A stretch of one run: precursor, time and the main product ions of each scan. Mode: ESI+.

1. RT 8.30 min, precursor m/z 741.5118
mz, rel. int.
111.0803, 5
119.0876, 5
175.1303, 5
283.1393, 5
307.1830, 5
423.3592, 5
701.4811, 5
737.5120, 5
738.4933, 10
738.5366, 5
739.2513, 5
739.4068, 5
739.5310, 29
741.5115, 100

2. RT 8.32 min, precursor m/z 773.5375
mz, rel. int.
117.0918, 5
175.1315, 3
186.1239, 3
215.1456, 4
233.1800, 4
244.1648, 2
273.1879, 3
601.3889, 3
769.5381, 2
769.5837, 2
770.5121, 2
771.5175, 2
771.5602, 3
773.5393, 100

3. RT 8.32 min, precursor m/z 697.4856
mz, rel. int.
89.0627, 5
175.1442, 4
184.0676, 3
197.2232, 3
329.3070, 4
375.2399, 3
447.2746, 3
635.4879, 3
672.9164, 4
694.4561, 6
694.4802, 7
695.5073, 9
695.9314, 6
697.4869, 100

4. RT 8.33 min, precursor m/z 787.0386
mz, rel. int.
107.0875, 4
157.1047, 4
169.1927, 5
189.0886, 4
217.1174, 4
233.1820, 3
329.3102, 4
467.3364, 3
737.5155, 4
783.4878, 4
783.5505, 7
784.5811, 13
785.0754, 4
787.0386, 100

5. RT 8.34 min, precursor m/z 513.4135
mz, rel. int.
89.0468, 4
89.0610, 3
124.9387, 4
162.1085, 9
184.8854, 3
293.1714, 4
295.1271, 3
374.2900, 4
433.3113, 3
463.3084, 3
493.3708, 4
511.3022, 3
511.3761, 6
513.4152, 100

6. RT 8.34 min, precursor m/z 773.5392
mz, rel. int.
115.0754, 5
186.1242, 4
215.1439, 4
233.1761, 3
244.1646, 3
273.1853, 6
331.2265, 2
389.2392, 3
505.3467, 3
537.3968, 3
561.3722, 3
769.5500, 5
771.5418, 6
773.5359, 100

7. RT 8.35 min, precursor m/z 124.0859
mz, rel. int.
123.0916, 12
123.9652, 2
124.0866, 100

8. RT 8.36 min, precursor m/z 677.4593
mz, rel. int.
117.0919, 5
159.1281, 5
171.0816, 6
182.1267, 6
283.1794, 6
381.2857, 5
389.1362, 6
421.2186, 6
489.3685, 7
674.4475, 19
674.6202, 7
675.4762, 23
675.9563, 8
677.4609, 100

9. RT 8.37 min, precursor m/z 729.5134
mz, rel. int.
95.0851, 1
117.0914, 2
279.2005, 1
424.7926, 1
471.2405, 2
545.4046, 2
568.5001, 2
725.5714, 3
726.4786, 2
726.5601, 4
727.3452, 1
727.5238, 10
727.9861, 1
729.5112, 100

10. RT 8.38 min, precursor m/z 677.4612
mz, rel. int.
115.0713, 5
282.2922, 5
418.2276, 5
422.2180, 6
445.3424, 6
529.2771, 6
539.4120, 5
674.4542, 17
674.5255, 10
675.3784, 5
675.4545, 20
675.6235, 9
675.9151, 6
677.4684, 100

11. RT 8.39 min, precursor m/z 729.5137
mz, rel. int.
101.0607, 11
159.1092, 2
160.1223, 3
357.2317, 2
581.4264, 2
725.5203, 3
726.4843, 2
726.5599, 3
726.9706, 2
727.4668, 5
727.5117, 4
727.5376, 4
727.9805, 3
729.5146, 100

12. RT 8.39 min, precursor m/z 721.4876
mz, rel. int.
123.0854, 19
159.1183, 9
169.0251, 10
171.1354, 10
185.1307, 9
211.0958, 9
233.1761, 9
255.2372, 13
277.1751, 10
533.3622, 11
717.5524, 11
718.5496, 12
719.4857, 19
721.4907, 100

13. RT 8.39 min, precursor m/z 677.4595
mz, rel. int.
135.1189, 10
139.0824, 15
211.0952, 11
215.1535, 16
292.2306, 12
407.3502, 10
445.3498, 12
495.3793, 11
509.3752, 17
673.4592, 15
674.4655, 24
674.5552, 15
675.4754, 28
677.4606, 100

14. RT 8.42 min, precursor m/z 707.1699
mz, rel. int.
223.0632, 18
224.0643, 8
225.0389, 9
282.0561, 9
339.3232, 14
371.1042, 10
448.1143, 12
703.4771, 14
703.5300, 23
704.4776, 18
704.5182, 10
705.4615, 13
705.5215, 26
707.1675, 100

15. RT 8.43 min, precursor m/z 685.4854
mz, rel. int.
111.0818, 3
175.1267, 4
189.1212, 4
227.1361, 3
357.2191, 3
403.2347, 6
429.0813, 4
430.0835, 3
445.1254, 3
682.5554, 7
682.9733, 5
683.4317, 5
683.4839, 10
685.4872, 100

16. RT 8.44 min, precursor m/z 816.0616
mz, rel. int.
184.0735, 22
227.1258, 4
276.2017, 3
389.2516, 5
447.3236, 3
547.3777, 4
719.8364, 5
734.5076, 3
811.6257, 4
812.5428, 4
813.0836, 6
813.5658, 18
814.5587, 16
816.0634, 100

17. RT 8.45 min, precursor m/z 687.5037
mz, rel. int.
229.1926, 8
254.1722, 9
295.1136, 8
457.3043, 6
467.7999, 8
538.4276, 7
673.4684, 7
684.3695, 6
684.4641, 22
684.9786, 11
685.3754, 13
685.4876, 97
685.9936, 7
687.5012, 100

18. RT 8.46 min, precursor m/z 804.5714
mz, rel. int.
81.0290, 22
117.0909, 100
175.1328, 52
184.0718, 33
186.1217, 56
215.1422, 44
233.1735, 29
244.1654, 23
273.1863, 34
800.6094, 34
801.5115, 22
801.5616, 39
801.6158, 27
802.5814, 23

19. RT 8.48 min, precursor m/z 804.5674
mz, rel. int.
101.0959, 21
115.0736, 49
117.0894, 41
175.1335, 73
186.1230, 100
215.1464, 31
244.1586, 41
273.1830, 24
291.2144, 25
293.2081, 25
679.4731, 23
800.5471, 22
801.5776, 35
802.5894, 26

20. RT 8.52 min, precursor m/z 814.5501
mz, rel. int.
104.0799, 10
184.0720, 35
186.1216, 11
241.1968, 10
264.2767, 11
267.1753, 10
368.2645, 12
449.2591, 10
495.8567, 11
679.5015, 12
811.5614, 16
811.6091, 15
812.5214, 12
814.5511, 100

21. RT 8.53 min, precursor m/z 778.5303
mz, rel. int.
87.0421, 12
101.0615, 9
117.0878, 20
209.1285, 9
233.1744, 12
517.3459, 13
701.5661, 9
774.5154, 14
775.5023, 28
775.5737, 18
775.6130, 23
776.0600, 15
776.5474, 35
778.5288, 100

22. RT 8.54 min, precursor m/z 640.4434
mz, rel. int.
177.1133, 11
198.1313, 10
209.0812, 9
244.1195, 8
291.7397, 10
306.2467, 11
348.1425, 11
352.9178, 11
385.8158, 12
387.2398, 10
412.3798, 10
637.4423, 32
638.4707, 10
640.4457, 100

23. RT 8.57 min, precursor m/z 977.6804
mz, rel. int.
158.9621, 4
176.0779, 3
228.2072, 5
277.1206, 3
305.1256, 3
633.3444, 3
722.4953, 3
777.5116, 7
917.9689, 3
973.7053, 5
974.6799, 4
974.7205, 6
975.6750, 11
977.6740, 100

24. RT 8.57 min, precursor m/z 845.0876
mz, rel. int.
184.0748, 24
291.1977, 9
445.2469, 10
686.5883, 10
841.5608, 28
841.5997, 23
841.7067, 18
841.8699, 9
842.5844, 12
842.6492, 12
842.7335, 16
843.1120, 10
843.5625, 26
845.0837, 100

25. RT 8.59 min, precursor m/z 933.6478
mz, rel. int.
149.0569, 2
227.1913, 2
363.9171, 2
437.1559, 3
485.7050, 2
548.1035, 2
575.4348, 2
845.0851, 4
897.0074, 2
929.6301, 6
930.6891, 3
931.6147, 2
931.6698, 4
933.6516, 100

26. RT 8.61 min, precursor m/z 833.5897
mz, rel. int.
117.0896, 100
175.1316, 47
215.1461, 23
233.1791, 42
244.1692, 26
273.1791, 21
273.7122, 16
291.2177, 17
313.1942, 17
349.2651, 18
829.5511, 18
830.5970, 18
831.5764, 28
831.6337, 23

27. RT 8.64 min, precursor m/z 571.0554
mz, rel. int.
123.0414, 18
164.9607, 17
188.0894, 22
200.1238, 18
209.0768, 13
209.1095, 15
235.1675, 16
383.3266, 19
425.3021, 14
440.3053, 13
490.0094, 17
568.5757, 15
569.4359, 21
571.0551, 100

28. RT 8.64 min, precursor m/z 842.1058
mz, rel. int.
87.0439, 73
89.0593, 52
167.1045, 53
184.0704, 100
197.0828, 52
325.1443, 52
403.2811, 52
563.3728, 68
675.4807, 52
838.5983, 60
839.0490, 84
839.5635, 92
839.6478, 84
842.1102, 60

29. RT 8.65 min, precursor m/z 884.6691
mz, rel. int.
89.0567, 29
205.0515, 17
227.2000, 100
228.2163, 28
327.1499, 18
544.2204, 19
569.3422, 26
689.4662, 20
880.5883, 28
881.2543, 18
881.5729, 28
881.6668, 29
882.6037, 52
884.6713, 62

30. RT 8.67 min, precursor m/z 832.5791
mz, rel. int.
115.0799, 20
117.0900, 100
175.1369, 17
186.1221, 74
204.1572, 22
215.1438, 43
243.1618, 17
244.1696, 32
273.1878, 35
505.3408, 21
828.6032, 17
829.5577, 57
830.0698, 41
830.5686, 60

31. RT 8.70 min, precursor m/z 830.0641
mz, rel. int.
117.0899, 24
184.0733, 27
186.1179, 17
206.1355, 30
244.1644, 21
321.1682, 16
361.1563, 17
377.2932, 23
388.2367, 19
653.5965, 18
806.5688, 23
827.5965, 37
828.5468, 25
830.0616, 100

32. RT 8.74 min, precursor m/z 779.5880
mz, rel. int.
117.0913, 10
125.0582, 6
199.1680, 14
203.1266, 8
227.2004, 100
228.2052, 16
269.1513, 9
271.2376, 9
286.2053, 7
609.4301, 10
776.5997, 11
777.5250, 13
777.5894, 13
779.5859, 10

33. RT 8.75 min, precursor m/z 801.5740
mz, rel. int.
95.0840, 1
117.0895, 2
184.0777, 1
186.1189, 1
224.1627, 1
228.1549, 1
251.0293, 1
428.0433, 1
573.3561, 1
601.3879, 1
797.5781, 1
797.6171, 2
799.5812, 5
801.5699, 100

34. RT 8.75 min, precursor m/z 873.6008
mz, rel. int.
121.1048, 8
155.1090, 8
178.8911, 8
267.1527, 8
302.2094, 8
715.5043, 7
724.4509, 10
787.5648, 9
869.6007, 17
870.5501, 9
870.7131, 13
871.6168, 16
872.1007, 11
873.6090, 100

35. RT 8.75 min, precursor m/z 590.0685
mz, rel. int.
117.0913, 8
179.1123, 8
217.1008, 8
422.2670, 8
446.7115, 8
525.8694, 8
560.0299, 10
587.4035, 15
587.4402, 11
587.5438, 29
588.4153, 12
588.4755, 8
588.5563, 7
590.0626, 100

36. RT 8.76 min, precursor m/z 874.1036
mz, rel. int.
169.0742, 6
269.1385, 7
434.2383, 5
505.3376, 7
557.2655, 5
827.0430, 5
845.8793, 6
870.6028, 10
870.6552, 6
871.5536, 5
871.6207, 9
871.6985, 6
872.5988, 16
874.1058, 100

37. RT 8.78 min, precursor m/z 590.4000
mz, rel. int.
185.1234, 14
203.1850, 16
307.1868, 18
310.3063, 14
331.1841, 15
395.3622, 17
539.3034, 13
565.4377, 13
576.3889, 15
584.2471, 15
587.5441, 56
588.4053, 18
588.5513, 52
590.4000, 100

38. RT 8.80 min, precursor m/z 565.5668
mz, rel. int.
117.0914, 16
137.1056, 20
166.1286, 10
175.1370, 17
281.2909, 20
282.2798, 100
283.2872, 30
299.3066, 28
309.3226, 16
310.3071, 96
311.3151, 26
327.3408, 20
563.3648, 10
565.5683, 100

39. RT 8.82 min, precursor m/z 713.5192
mz, rel. int.
161.0919, 2
175.1282, 4
197.0860, 3
227.1380, 2
289.2047, 2
473.2777, 3
543.2276, 3
627.7618, 3
710.4658, 5
710.5401, 2
711.2175, 4
711.5372, 3
711.6011, 3
713.5200, 100

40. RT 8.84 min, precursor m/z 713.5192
mz, rel. int.
89.0579, 3
166.1297, 5
215.1485, 3
331.1523, 3
366.9966, 3
440.3026, 3
467.2639, 4
487.3185, 3
688.9734, 3
692.7651, 3
710.4522, 4
710.6210, 3
711.5206, 5
713.5182, 100

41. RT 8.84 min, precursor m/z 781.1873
mz, rel. int.
267.0154, 9
268.0285, 7
285.0064, 16
300.0547, 8
301.0501, 10
356.0599, 9
371.1054, 12
372.1017, 12
375.1038, 7
777.4918, 8
777.5295, 8
777.5947, 12
779.2319, 8
781.1888, 100

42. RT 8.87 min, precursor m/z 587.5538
mz, rel. int.
137.0988, 8
175.1287, 7
233.1076, 8
309.3290, 13
317.2382, 8
475.1816, 8
504.0276, 7
531.2383, 7
558.0211, 39
559.0115, 9
585.0516, 6
585.3963, 6
586.0495, 37
587.5466, 100

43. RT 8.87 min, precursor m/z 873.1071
mz, rel. int.
81.0408, 32
181.0840, 35
233.0241, 38
267.1419, 34
273.1847, 43
309.2691, 48
325.2200, 50
331.4016, 46
473.3440, 38
527.2225, 35
603.3889, 49
869.5877, 38
870.6679, 38
873.0947, 100

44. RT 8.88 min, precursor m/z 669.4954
mz, rel. int.
117.0891, 8
117.9609, 10
125.0933, 8
195.0968, 9
234.1746, 9
269.1803, 9
273.1602, 10
300.2070, 10
437.3019, 9
485.3164, 10
629.4042, 9
666.4364, 15
667.3096, 14
669.4871, 100

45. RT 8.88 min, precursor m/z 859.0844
mz, rel. int.
214.1284, 29
273.1799, 19
331.2180, 21
397.2269, 13
405.1785, 17
407.1999, 15
428.2978, 20
528.9305, 17
672.3466, 17
680.4808, 17
855.6093, 39
856.6212, 14
857.5651, 57
859.0763, 100

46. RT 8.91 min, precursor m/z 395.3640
mz, rel. int.
107.0860, 8
113.0982, 7
123.0781, 9
145.1003, 8
157.1001, 8
175.8487, 20
181.1011, 7
197.1290, 9
275.2289, 8
275.2780, 11
302.2945, 10
329.3311, 11
393.2057, 13
395.3671, 100

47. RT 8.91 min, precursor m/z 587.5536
mz, rel. int.
90.0689, 4
101.0693, 4
117.0886, 6
225.9299, 5
233.1777, 6
378.7332, 5
393.9656, 4
411.3625, 4
455.2184, 4
476.0016, 5
525.9241, 5
558.0186, 27
586.0490, 12
587.5474, 100

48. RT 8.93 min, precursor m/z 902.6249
mz, rel. int.
107.0783, 9
125.0983, 11
146.1200, 13
180.0036, 9
243.1644, 9
302.1629, 9
305.1575, 8
397.3315, 8
566.2472, 9
738.2580, 10
815.5477, 10
853.5919, 10
900.6275, 14
902.6229, 100

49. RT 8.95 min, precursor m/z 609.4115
mz, rel. int.
81.0302, 8
117.0916, 17
204.1531, 6
283.2039, 6
293.6994, 5
330.8817, 6
337.1099, 6
395.3604, 6
530.3815, 5
593.3557, 6
606.4196, 12
607.3885, 10
607.4534, 9
609.4113, 100

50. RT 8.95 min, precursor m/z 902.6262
mz, rel. int.
83.0872, 5
108.0846, 6
165.1213, 6
300.9532, 4
311.1986, 5
713.3920, 4
895.4630, 5
899.5835, 6
899.6317, 5
900.1485, 10
900.5967, 5
900.6567, 14
901.1006, 5
902.6232, 100

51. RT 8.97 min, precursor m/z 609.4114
mz, rel. int.
107.0137, 10
107.9655, 10
108.9157, 11
117.0935, 13
261.2426, 11
385.2310, 11
441.1816, 10
444.9525, 11
455.9324, 11
588.5459, 11
589.5392, 16
607.4138, 10
607.4449, 13
609.4108, 100

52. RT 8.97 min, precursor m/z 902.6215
mz, rel. int.
137.1069, 4
244.1637, 8
253.8532, 5
262.0162, 5
302.9924, 5
369.1626, 4
483.1357, 4
566.4035, 4
701.4952, 4
759.8141, 5
898.6307, 7
900.1491, 8
900.6454, 4
902.6230, 100

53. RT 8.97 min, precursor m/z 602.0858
mz, rel. int.
81.0313, 13
82.0719, 10
157.0996, 20
159.0704, 10
227.8117, 11
244.1636, 10
293.2047, 11
317.1660, 13
331.2093, 12
380.2432, 14
387.2366, 11
411.3649, 100
412.3724, 43
413.3806, 15

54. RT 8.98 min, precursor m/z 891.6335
mz, rel. int.
115.0740, 24
117.0910, 100
175.1324, 56
215.1437, 45
233.1731, 29
272.1744, 22
273.1909, 21
291.2162, 29
302.2056, 24
330.7240, 26
563.3848, 23
887.5978, 49
888.1050, 33
888.6079, 28

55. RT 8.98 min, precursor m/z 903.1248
mz, rel. int.
138.0618, 5
175.1336, 5
195.1516, 4
291.1548, 3
541.2453, 3
597.4569, 4
700.8112, 4
885.0414, 4
900.1627, 5
900.4701, 5
900.6265, 4
901.1371, 5
901.6155, 28
903.1268, 100

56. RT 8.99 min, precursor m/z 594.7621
mz, rel. int.
81.0315, 15
87.0423, 14
99.0804, 11
115.0770, 15
117.0914, 27
175.1330, 36
244.1642, 20
291.2070, 18
371.2434, 12
389.2466, 12
411.3640, 100
451.2487, 11
564.3824, 15
591.4186, 12

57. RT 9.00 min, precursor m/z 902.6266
mz, rel. int.
175.1313, 5
195.0922, 7
434.0193, 5
500.0799, 7
704.4634, 5
737.4523, 5
891.6464, 6
895.1899, 7
899.5987, 8
900.1574, 9
900.5905, 8
900.6375, 5
901.1188, 6
902.6215, 100

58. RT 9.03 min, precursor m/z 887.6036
mz, rel. int.
115.0728, 38
117.0896, 14
173.1206, 14
185.1163, 16
244.1658, 42
273.1892, 14
293.1959, 12
301.7039, 12
389.2542, 14
699.4684, 17
865.1143, 17
885.1258, 17
885.6085, 24
887.5924, 100

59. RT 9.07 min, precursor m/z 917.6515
mz, rel. int.
115.0736, 7
155.0555, 4
184.0581, 4
272.1731, 4
273.1844, 5
331.2196, 5
438.3089, 5
453.9525, 6
591.3470, 5
677.9823, 5
789.9847, 7
835.4520, 4
914.7244, 5
917.6565, 100

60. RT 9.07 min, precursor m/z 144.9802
mz, rel. int.
88.0747, 3
98.9507, 2
114.9551, 6
121.9654, 100
123.9692, 5
131.9608, 64
144.9815, 38

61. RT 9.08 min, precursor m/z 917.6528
mz, rel. int.
186.1239, 8
231.1569, 7
233.1780, 19
245.1494, 7
409.2098, 7
415.1823, 7
447.8484, 7
466.2965, 7
524.9701, 8
565.9769, 7
605.5030, 10
914.6432, 12
915.1826, 9
917.6501, 100

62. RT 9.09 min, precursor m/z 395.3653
mz, rel. int.
83.0838, 7
96.0884, 5
107.0885, 7
133.1033, 5
138.1310, 5
139.1601, 5
145.0981, 7
149.1314, 5
159.1172, 5
225.1120, 4
275.2717, 4
289.1700, 4
393.3479, 7
395.3687, 100

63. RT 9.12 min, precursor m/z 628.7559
mz, rel. int.
173.1253, 8
189.1116, 8
190.9080, 13
191.9005, 21
214.1224, 9
214.1372, 8
215.1469, 10
217.1026, 12
388.0432, 8
388.2749, 9
570.7606, 8
625.0236, 8
626.4389, 8
628.7618, 100

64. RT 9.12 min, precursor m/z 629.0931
mz, rel. int.
117.0966, 7
137.1133, 8
186.1306, 8
190.8997, 22
191.9034, 9
195.1484, 6
285.8550, 6
291.2256, 6
461.2924, 6
625.4588, 14
625.9510, 7
627.2770, 6
627.4547, 9
629.0933, 100

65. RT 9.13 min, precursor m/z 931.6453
mz, rel. int.
197.1118, 6
267.1213, 6
286.8555, 13
310.1508, 10
335.0170, 6
433.0774, 6
601.3871, 7
627.3971, 8
648.4598, 6
880.2613, 9
927.6155, 8
927.6479, 7
929.6403, 24
931.6433, 100

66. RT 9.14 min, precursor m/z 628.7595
mz, rel. int.
175.1291, 7
190.8972, 10
215.1424, 6
243.0905, 5
248.1664, 7
273.2180, 5
327.1497, 5
445.3809, 5
619.3709, 5
625.0457, 6
626.0421, 9
626.4577, 6
627.2358, 6
628.7605, 100

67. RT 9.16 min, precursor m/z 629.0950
mz, rel. int.
81.0325, 5
176.1368, 5
190.9021, 6
231.0207, 5
244.1590, 11
258.1696, 7
301.7033, 9
302.2920, 5
305.8759, 7
389.3824, 6
595.3782, 7
626.0350, 5
627.4897, 6
629.0913, 100

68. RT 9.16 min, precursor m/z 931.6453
mz, rel. int.
101.0926, 4
118.1107, 5
357.2643, 4
357.2846, 4
387.2475, 6
525.3464, 5
661.4185, 4
663.0741, 4
919.7607, 4
928.6274, 4
929.1708, 4
929.6099, 5
929.6655, 8
931.6490, 100

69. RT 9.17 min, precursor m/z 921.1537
mz, rel. int.
101.0968, 40
115.0729, 40
117.0894, 57
159.1336, 33
175.1347, 53
247.9302, 39
321.9314, 33
351.2493, 37
677.9725, 57
916.6251, 56
917.1146, 85
917.6368, 100
918.9785, 43
919.6380, 63

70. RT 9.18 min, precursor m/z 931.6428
mz, rel. int.
190.1163, 8
259.1066, 7
263.1887, 6
268.1383, 7
389.2300, 7
467.2957, 6
491.3941, 8
621.9225, 7
672.9481, 7
698.4589, 7
919.1684, 8
929.1710, 13
929.3168, 7
931.6433, 100

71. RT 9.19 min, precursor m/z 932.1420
mz, rel. int.
115.0722, 4
117.0934, 7
177.0950, 5
186.1219, 4
249.1048, 4
338.8348, 4
386.2255, 4
390.2199, 5
765.5486, 5
813.6054, 4
929.4465, 5
929.6603, 11
930.1779, 6
932.1481, 100

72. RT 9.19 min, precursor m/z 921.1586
mz, rel. int.
117.0899, 54
175.1300, 36
186.1242, 30
231.1599, 35
233.1748, 24
244.1640, 30
291.2197, 38
302.2017, 44
916.6150, 48
917.1210, 100
917.6326, 59
919.3251, 28
919.4760, 27
919.6338, 41

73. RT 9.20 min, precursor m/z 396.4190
mz, rel. int.
113.0672, 9
133.0992, 9
135.0010, 9
145.1010, 7
159.1206, 10
172.1693, 14
191.1178, 7
200.1980, 10
277.1807, 9
361.3018, 7
369.1852, 9
394.2230, 7
394.3432, 9
396.4198, 100

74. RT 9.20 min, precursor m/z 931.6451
mz, rel. int.
159.1394, 5
211.0903, 5
240.1101, 7
295.1537, 6
350.2357, 5
373.2553, 5
442.0580, 5
749.0233, 6
853.5861, 5
861.0356, 6
928.6277, 8
929.6659, 7
929.7225, 5
931.6428, 100

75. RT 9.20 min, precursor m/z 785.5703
mz, rel. int.
117.0883, 8
124.0845, 10
175.1324, 8
279.1435, 11
403.2822, 7
451.3059, 7
552.0369, 7
559.3773, 8
614.3875, 7
699.9999, 7
782.8027, 10
783.0248, 12
783.5455, 7
785.5747, 100

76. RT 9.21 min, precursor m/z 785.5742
mz, rel. int.
99.0842, 8
135.1204, 8
185.9168, 7
208.9029, 7
570.6397, 7
617.2259, 11
781.4799, 7
781.5473, 8
782.1461, 8
782.2772, 8
782.5662, 16
783.4987, 7
783.5402, 18
785.5720, 100

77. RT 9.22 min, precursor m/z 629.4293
mz, rel. int.
186.1283, 8
190.9012, 10
191.9025, 9
244.1651, 9
271.2036, 9
285.8511, 10
293.1457, 9
416.2597, 9
434.0766, 9
438.7949, 7
573.6520, 7
574.8768, 8
621.1692, 12
629.4260, 100

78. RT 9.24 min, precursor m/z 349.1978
mz, rel. int.
98.9814, 62
122.0297, 76
173.1313, 100
201.0068, 62
220.9695, 93
248.1945, 62
249.1426, 83
291.1373, 79
303.2388, 93

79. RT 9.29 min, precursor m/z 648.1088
mz, rel. int.
118.0978, 10
137.1089, 10
190.9135, 10
264.2729, 10
265.2488, 12
337.1675, 12
343.2302, 16
448.2956, 10
465.2905, 13
559.9911, 12
582.3903, 9
645.4839, 18
645.5320, 14
648.1046, 100

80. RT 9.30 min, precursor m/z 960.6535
mz, rel. int.
377.3076, 24
390.8883, 14
458.7121, 13
493.7975, 13
504.7036, 19
534.3763, 13
545.8787, 18
702.4003, 14
851.3826, 15
932.6417, 18
956.7416, 17
958.6384, 15
958.6767, 24
960.6634, 100

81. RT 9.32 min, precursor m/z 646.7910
mz, rel. int.
117.0898, 100
123.1220, 77
207.0990, 62
213.1226, 67
244.1604, 69
284.8192, 71
289.1753, 67
335.2336, 62
486.2816, 58
641.3524, 85
642.7839, 90
643.3998, 65
644.4741, 67
644.5878, 69

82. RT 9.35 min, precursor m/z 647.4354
mz, rel. int.
137.1069, 11
215.1399, 11
233.1666, 12
244.1620, 14
247.8255, 13
249.1441, 15
286.8535, 13
305.1949, 11
305.8701, 14
479.3425, 16
545.7123, 11
583.8902, 14
645.5345, 17
647.4398, 100

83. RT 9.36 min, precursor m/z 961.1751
mz, rel. int.
162.9261, 7
213.1056, 8
261.1367, 6
266.9876, 5
297.1548, 8
649.4486, 5
692.9882, 6
755.4892, 5
881.6429, 6
909.4695, 6
953.9879, 5
959.5527, 5
959.6509, 24
961.1712, 100

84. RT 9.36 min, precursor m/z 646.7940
mz, rel. int.
159.1435, 78
312.1896, 57
329.0297, 48
332.2316, 67
389.2429, 52
415.3220, 54
525.3225, 61
531.3361, 52
576.5076, 61
608.0760, 65
632.4101, 61
643.4297, 63
644.0153, 100
644.1592, 52

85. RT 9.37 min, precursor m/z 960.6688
mz, rel. int.
117.0870, 7
190.9080, 6
217.1043, 5
327.2014, 6
349.1854, 6
371.3539, 5
443.2075, 5
452.9882, 5
475.3208, 6
876.6110, 6
957.1606, 9
958.1981, 18
958.6799, 12
960.6646, 100

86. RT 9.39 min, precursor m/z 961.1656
mz, rel. int.
101.0960, 8
195.1520, 7
300.2293, 7
331.2346, 9
355.0664, 7
541.3356, 7
561.4818, 8
572.8951, 7
811.5328, 8
854.5949, 10
873.7100, 8
959.1960, 9
959.6555, 26
961.1693, 100

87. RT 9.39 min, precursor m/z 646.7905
mz, rel. int.
99.0800, 61
117.0927, 100
216.1437, 78
255.1203, 70
302.7018, 61
313.1908, 76
325.8814, 67
331.2392, 72
447.2864, 76
586.2355, 72
621.4285, 91
638.7877, 76
644.4337, 83
644.9475, 87

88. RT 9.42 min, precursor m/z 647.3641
mz, rel. int.
117.0930, 22
137.1049, 33
169.1014, 17
175.1310, 58
215.1504, 19
235.1563, 18
240.1494, 22
266.9529, 18
283.0103, 20
447.2080, 21
588.2646, 20
643.9984, 21
645.4551, 29
647.3621, 100

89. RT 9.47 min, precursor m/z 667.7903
mz, rel. int.
133.0849, 8
175.1405, 9
176.7904, 9
184.8958, 7
186.1205, 8
215.1416, 8
243.1541, 12
247.8279, 8
359.2366, 7
384.1465, 7
589.0071, 7
664.4593, 13
665.4253, 8
667.7864, 100

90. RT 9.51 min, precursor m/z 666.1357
mz, rel. int.
152.0867, 80
166.0954, 55
173.0772, 57
252.1496, 71
284.8107, 57
323.0826, 55
331.1402, 61
351.1771, 53
356.9268, 63
383.1356, 63
385.2325, 63
607.3962, 65
663.4594, 100
664.4943, 67

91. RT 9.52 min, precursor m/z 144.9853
mz, rel. int.
121.9654, 100
123.9624, 5
131.9618, 65
133.9593, 4
144.9814, 37
